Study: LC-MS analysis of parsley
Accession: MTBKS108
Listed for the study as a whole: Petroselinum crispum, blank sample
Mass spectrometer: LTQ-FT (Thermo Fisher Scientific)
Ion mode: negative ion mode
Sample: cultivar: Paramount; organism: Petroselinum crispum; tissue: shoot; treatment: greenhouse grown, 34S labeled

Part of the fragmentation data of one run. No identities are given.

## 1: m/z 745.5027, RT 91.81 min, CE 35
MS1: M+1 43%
mass=255.2598;height=1.00
mass=415.3766;height=0.19
mass=416.2758;height=0.13
mass=465.5646;height=0.04
mass=483.4688;height=0.10
mass=489.3562;height=0.20
mass=490.3835;height=0.09
mass=507.3846;height=0.09
mass=508.2618;height=0.08
mass=509.4210;height=0.29
mass=510.4430;height=0.05
mass=662.2274;height=0.06
mass=682.0093;height=0.29
mass=699.9205;height=0.06
mass=701.7269;height=0.08
mass=710.2125;height=0.08

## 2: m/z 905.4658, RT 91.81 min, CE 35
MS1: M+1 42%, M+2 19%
mass=281.0876;height=0.04
mass=379.2458;height=0.09
mass=397.2078;height=0.16
mass=591.1297;height=0.24
mass=591.8239;height=0.07
mass=609.2222;height=0.18
mass=657.2582;height=0.15
mass=675.0616;height=0.06
mass=869.0367;height=1.00
mass=869.7954;height=0.05

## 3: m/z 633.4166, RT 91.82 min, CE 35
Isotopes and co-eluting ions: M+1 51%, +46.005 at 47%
mass=351.2014;height=0.05
mass=427.0807;height=0.04
mass=445.3068;height=0.08
mass=461.4064;height=1.00
mass=463.3421;height=0.22
mass=521.5151;height=0.05
mass=529.9351;height=0.06
mass=539.4881;height=0.06
mass=557.3829;height=0.36
mass=589.6237;height=0.04
mass=597.4949;height=0.04
mass=615.3326;height=0.29
mass=616.1755;height=0.08

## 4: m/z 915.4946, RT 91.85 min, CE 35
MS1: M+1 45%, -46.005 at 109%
mass=403.4807;height=0.10
mass=412.1522;height=0.18
mass=607.2947;height=0.06
mass=631.3297;height=0.17
mass=637.6583;height=0.17
mass=721.3065;height=0.14
mass=723.2642;height=0.40
mass=769.3778;height=0.08
mass=807.6824;height=0.07
mass=809.5028;height=0.07
mass=855.0790;height=0.14
mass=869.3364;height=1.00
mass=871.5735;height=0.20
mass=897.5662;height=0.10
mass=898.3575;height=0.09

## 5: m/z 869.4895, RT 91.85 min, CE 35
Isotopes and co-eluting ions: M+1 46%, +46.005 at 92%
mass=258.9082;height=0.05
mass=277.2565;height=0.29
mass=278.3378;height=0.20
mass=287.1680;height=0.07
mass=305.1035;height=0.06
mass=306.2722;height=0.05
mass=379.0775;height=0.63
mass=380.1930;height=0.30
mass=397.1743;height=1.00
mass=398.1370;height=0.27
mass=415.2881;height=0.28
mass=416.2856;height=0.05
mass=590.5515;height=0.05
mass=591.2742;height=0.70
mass=592.3206;height=0.71
mass=609.1919;height=0.32
mass=610.3520;height=0.39
mass=657.0692;height=0.31
mass=658.2149;height=0.66
mass=675.4179;height=0.19
mass=676.3439;height=0.29
mass=852.0997;height=0.06

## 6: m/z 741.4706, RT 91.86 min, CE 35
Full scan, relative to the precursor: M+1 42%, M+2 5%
mass=277.2512;height=0.17
mass=505.2762;height=1.00

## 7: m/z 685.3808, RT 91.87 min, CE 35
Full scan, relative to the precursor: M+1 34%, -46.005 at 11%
mass=256.2383;height=0.12
mass=277.2622;height=1.00
mass=278.2924;height=0.29
mass=291.2402;height=0.05
mass=407.0112;height=0.06
mass=423.3773;height=0.08
mass=447.3591;height=0.05
mass=513.1144;height=0.53
mass=620.9962;height=0.25
mass=625.6507;height=0.05
mass=638.6059;height=0.18
mass=639.3212;height=0.05
mass=652.8947;height=0.04
mass=667.6165;height=0.08

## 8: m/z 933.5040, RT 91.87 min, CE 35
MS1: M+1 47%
mass=339.6883;height=1.00
mass=723.6424;height=0.30
mass=745.0362;height=0.24
mass=842.3196;height=0.21
mass=915.4815;height=0.28

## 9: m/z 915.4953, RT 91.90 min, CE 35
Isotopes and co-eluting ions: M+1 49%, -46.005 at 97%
mass=377.3708;height=0.41
mass=633.9559;height=1.00
mass=730.1202;height=0.41
mass=743.3586;height=0.98
mass=787.3220;height=0.37
mass=869.0913;height=0.77
mass=871.5753;height=0.57

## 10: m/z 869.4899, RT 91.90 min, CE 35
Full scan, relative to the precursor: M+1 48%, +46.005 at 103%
mass=277.3285;height=0.29
mass=278.2998;height=0.17
mass=287.2190;height=0.05
mass=323.1590;height=0.05
mass=379.0909;height=0.57
mass=380.2260;height=0.39
mass=397.1886;height=1.00
mass=398.2350;height=0.39
mass=415.2181;height=0.15
mass=416.2567;height=0.08
mass=591.1388;height=0.67
mass=592.2021;height=0.86
mass=609.2230;height=0.29
mass=610.1746;height=0.54
mass=657.1691;height=0.20
mass=658.2551;height=0.43
mass=675.2465;height=0.22
mass=676.1411;height=0.57
mass=852.5352;height=0.06

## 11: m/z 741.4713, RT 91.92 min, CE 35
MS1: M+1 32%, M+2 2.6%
mass=277.3442;height=0.17
mass=279.3208;height=0.05
mass=505.3621;height=1.00

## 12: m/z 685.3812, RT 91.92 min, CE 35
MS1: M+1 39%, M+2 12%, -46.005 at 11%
mass=277.2659;height=1.00
mass=278.3453;height=0.15
mass=279.2725;height=0.70
mass=323.2504;height=0.04
mass=360.9704;height=0.05
mass=423.4022;height=0.08
mass=513.0255;height=0.40
mass=620.7272;height=0.09
mass=621.3276;height=0.17
mass=625.4667;height=0.05
mass=639.0604;height=0.22
mass=641.1237;height=0.06
mass=667.4398;height=0.07

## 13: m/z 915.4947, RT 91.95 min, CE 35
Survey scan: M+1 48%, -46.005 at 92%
mass=311.7869;height=0.12
mass=481.0521;height=0.18
mass=656.4932;height=0.39
mass=728.4727;height=0.26
mass=732.4092;height=0.17
mass=749.2973;height=0.11
mass=797.4131;height=0.12
mass=831.5583;height=0.32
mass=870.3107;height=1.00
mass=874.7308;height=0.12

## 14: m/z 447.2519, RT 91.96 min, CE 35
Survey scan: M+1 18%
mass=279.2241;height=1.00

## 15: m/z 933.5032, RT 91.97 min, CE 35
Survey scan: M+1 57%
mass=333.0777;height=0.28
mass=384.3248;height=0.64
mass=503.2556;height=0.36
mass=656.3693;height=0.21
mass=763.4184;height=0.17
mass=815.2474;height=0.27
mass=835.5738;height=0.19
mass=839.4958;height=0.42
mass=889.8307;height=0.66
mass=897.4949;height=1.00
mass=912.9092;height=0.24
mass=915.3576;height=0.87

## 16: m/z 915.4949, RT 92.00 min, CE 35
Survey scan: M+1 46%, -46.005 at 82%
mass=381.9714;height=0.17
mass=588.2212;height=0.13
mass=623.2794;height=0.26
mass=679.3093;height=1.00
mass=715.4821;height=0.32
mass=768.3199;height=0.19
mass=893.9955;height=0.59
mass=896.8830;height=0.12

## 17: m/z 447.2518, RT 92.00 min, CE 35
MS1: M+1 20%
mass=279.2717;height=1.00

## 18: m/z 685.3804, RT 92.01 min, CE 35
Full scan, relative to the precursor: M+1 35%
mass=212.9807;height=0.04
mass=277.3307;height=0.33
mass=278.3423;height=0.33
mass=279.3284;height=1.00
mass=280.3003;height=0.22
mass=409.9856;height=0.05
mass=423.0585;height=0.18
mass=424.2028;height=0.10
mass=431.1926;height=0.06
mass=513.0142;height=0.09
mass=602.6801;height=0.05
mass=621.6303;height=0.17
mass=622.3804;height=0.06
mass=639.1223;height=0.11
mass=640.1025;height=0.10
mass=654.3121;height=0.05
mass=667.2293;height=0.05

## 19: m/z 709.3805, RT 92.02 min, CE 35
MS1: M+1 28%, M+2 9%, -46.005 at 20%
mass=249.0899;height=0.17
mass=277.3347;height=0.20
mass=278.2751;height=0.14
mass=279.2394;height=1.00
mass=280.2778;height=0.15
mass=281.2822;height=0.06
mass=429.3215;height=0.05
mass=431.2781;height=0.10
mass=446.6896;height=0.06
mass=447.3919;height=0.09
mass=471.1646;height=0.05
mass=485.1940;height=0.07
mass=663.1762;height=1.00
mass=673.4730;height=0.08
mass=690.5870;height=0.06
mass=691.7565;height=0.05

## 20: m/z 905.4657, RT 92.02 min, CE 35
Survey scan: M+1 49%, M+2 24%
mass=253.2820;height=0.05
mass=379.0765;height=0.05
mass=379.9856;height=0.09
mass=397.0825;height=0.04
mass=398.1354;height=0.08
mass=591.3020;height=0.06
mass=592.3774;height=0.10
mass=610.2286;height=0.06
mass=676.3344;height=0.12
mass=693.9455;height=0.04
mass=860.5771;height=0.04
mass=870.1485;height=1.00
mass=885.9056;height=0.17

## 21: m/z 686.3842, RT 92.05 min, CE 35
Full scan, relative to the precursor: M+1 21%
mass=255.2964;height=0.25
mass=278.3003;height=0.23
mass=279.3199;height=1.00
mass=280.3102;height=0.20
mass=423.3312;height=0.34
mass=424.3182;height=0.09
mass=436.2806;height=0.06
mass=449.4622;height=0.05
mass=513.2169;height=0.24
mass=514.1154;height=0.43
mass=560.5474;height=0.05
mass=583.2578;height=0.08
mass=621.9797;height=0.18
mass=639.7380;height=0.21
mass=640.3860;height=0.17
mass=654.5000;height=0.05
mass=658.0658;height=0.05
mass=666.0810;height=0.09
mass=668.4865;height=0.07
mass=669.6179;height=0.04
mass=671.6428;height=0.06

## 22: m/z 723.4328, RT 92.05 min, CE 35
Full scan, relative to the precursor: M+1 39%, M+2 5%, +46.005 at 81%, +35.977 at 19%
mass=211.0557;height=0.24
mass=277.3351;height=0.50
mass=293.2723;height=0.29
mass=443.4996;height=0.13
mass=445.3849;height=0.10
mass=461.3652;height=0.58
mass=463.2748;height=0.39
mass=469.4398;height=0.28
mass=470.6536;height=0.16
mass=487.4168;height=0.10
mass=528.7867;height=0.17
mass=576.5029;height=0.15
mass=579.3099;height=0.10
mass=606.5327;height=0.17
mass=608.9938;height=0.17
mass=634.6116;height=0.16
mass=675.9682;height=0.11
mass=679.2995;height=0.27
mass=683.4494;height=0.11
mass=687.2368;height=0.13
mass=705.1176;height=1.00
mass=705.8354;height=0.20

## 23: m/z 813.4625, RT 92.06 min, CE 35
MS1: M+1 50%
mass=226.9718;height=0.07
mass=277.2762;height=0.06
mass=533.4020;height=0.32
mass=534.5606;height=0.20
mass=535.3722;height=1.00
mass=536.3619;height=0.08
mass=559.4435;height=0.08
mass=561.3331;height=0.51
mass=562.4783;height=0.07
mass=745.7042;height=0.06
mass=777.3810;height=0.06
mass=792.9078;height=0.06

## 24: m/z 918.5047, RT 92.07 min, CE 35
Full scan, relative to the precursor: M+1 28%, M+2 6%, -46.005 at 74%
mass=464.2726;height=0.18
mass=543.9697;height=0.27
mass=562.4178;height=0.19
mass=566.3121;height=0.14
mass=627.2824;height=0.14
mass=636.1151;height=0.15
mass=640.2880;height=0.11
mass=658.3159;height=0.90
mass=724.5584;height=1.00
mass=749.8303;height=0.40
mass=752.3835;height=0.52
mass=756.7139;height=0.39
mass=780.5599;height=0.22
mass=819.8008;height=0.17
mass=827.7154;height=0.56
mass=852.0710;height=0.10
mass=874.6434;height=0.21
mass=898.1341;height=0.13
mass=899.8239;height=0.24

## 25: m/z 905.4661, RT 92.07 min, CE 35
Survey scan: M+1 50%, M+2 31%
mass=277.3419;height=0.04
mass=379.3150;height=0.15
mass=397.2778;height=0.16
mass=398.2799;height=0.06
mass=591.4547;height=0.13
mass=592.3786;height=0.28
mass=609.1380;height=0.14
mass=610.2709;height=0.07
mass=658.1177;height=0.13
mass=676.3823;height=0.04
mass=742.2823;height=0.05
mass=801.3899;height=0.06
mass=870.2441;height=1.00
mass=886.0710;height=0.08
mass=886.8546;height=0.09

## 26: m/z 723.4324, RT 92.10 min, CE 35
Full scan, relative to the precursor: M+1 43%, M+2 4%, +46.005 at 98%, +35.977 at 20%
mass=209.0688;height=0.23
mass=275.0816;height=0.15
mass=279.3044;height=0.12
mass=293.1418;height=0.12
mass=300.3570;height=0.09
mass=443.2180;height=0.13
mass=445.3450;height=0.20
mass=447.4147;height=0.10
mass=448.9108;height=0.11
mass=461.1849;height=0.41
mass=463.1494;height=0.57
mass=469.4312;height=0.57
mass=480.4721;height=0.14
mass=487.2526;height=0.32
mass=576.3544;height=0.23
mass=609.5954;height=0.14
mass=661.7203;height=0.14
mass=677.6417;height=0.10
mass=678.9985;height=0.09
mass=703.0547;height=0.22
mass=704.7942;height=0.34
mass=705.4147;height=1.00

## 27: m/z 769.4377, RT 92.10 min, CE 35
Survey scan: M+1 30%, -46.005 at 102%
mass=227.1335;height=0.32
mass=279.0548;height=0.71
mass=367.3445;height=0.24
mass=415.4762;height=0.10
mass=451.0599;height=0.45
mass=541.2716;height=0.15
mass=569.4050;height=0.09
mass=588.9797;height=0.10
mass=625.2085;height=0.26
mass=681.6590;height=0.10
mass=685.3119;height=0.39
mass=693.9055;height=0.28
mass=709.4180;height=0.44
mass=722.7000;height=0.35
mass=723.4631;height=1.00
mass=724.9036;height=0.15
mass=725.5593;height=0.37
mass=729.0711;height=0.12
mass=733.3243;height=0.28
mass=749.2617;height=0.34
mass=751.4224;height=0.12
mass=752.1743;height=0.16

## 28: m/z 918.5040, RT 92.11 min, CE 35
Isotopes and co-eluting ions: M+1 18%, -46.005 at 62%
mass=374.2485;height=0.54
mass=463.9948;height=0.30
mass=489.9481;height=0.32
mass=496.4797;height=0.50
mass=517.2148;height=0.30
mass=566.2281;height=0.92
mass=623.5044;height=0.30
mass=629.7825;height=0.35
mass=654.3768;height=0.78
mass=658.4727;height=0.39
mass=678.8983;height=0.64
mass=734.3931;height=0.64
mass=786.8228;height=0.43
mass=825.6130;height=0.94
mass=845.7206;height=1.00
mass=858.1909;height=0.27
mass=872.5930;height=0.69
mass=879.3549;height=0.27
mass=880.2305;height=0.29
mass=886.6471;height=0.50
mass=890.6802;height=0.27
mass=900.6913;height=0.90

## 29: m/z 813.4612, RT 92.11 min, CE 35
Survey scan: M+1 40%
mass=533.2733;height=0.23
mass=535.2507;height=1.00
mass=559.3610;height=0.06
mass=560.1506;height=0.06
mass=561.4028;height=0.43
mass=562.4375;height=0.07
mass=563.4112;height=0.04
mass=579.3585;height=0.07
mass=745.6884;height=0.11
mass=777.3762;height=0.05

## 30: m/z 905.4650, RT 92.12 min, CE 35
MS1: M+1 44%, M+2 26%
mass=277.1270;height=0.11
mass=379.1149;height=0.14
mass=380.1580;height=0.21
mass=397.2603;height=0.13
mass=398.2399;height=0.16
mass=591.2476;height=0.25
mass=592.4828;height=0.08
mass=609.4555;height=0.17
mass=616.4182;height=0.18
mass=629.0967;height=0.12
mass=632.3019;height=0.08
mass=657.0341;height=0.13
mass=674.8798;height=0.14
mass=675.6213;height=0.12
mass=777.5281;height=0.09
mass=791.0495;height=0.12
mass=837.0422;height=0.12
mass=866.6241;height=0.08
mass=869.1408;height=1.00
mass=871.3632;height=0.93
mass=888.0042;height=0.10
mass=889.4870;height=0.16
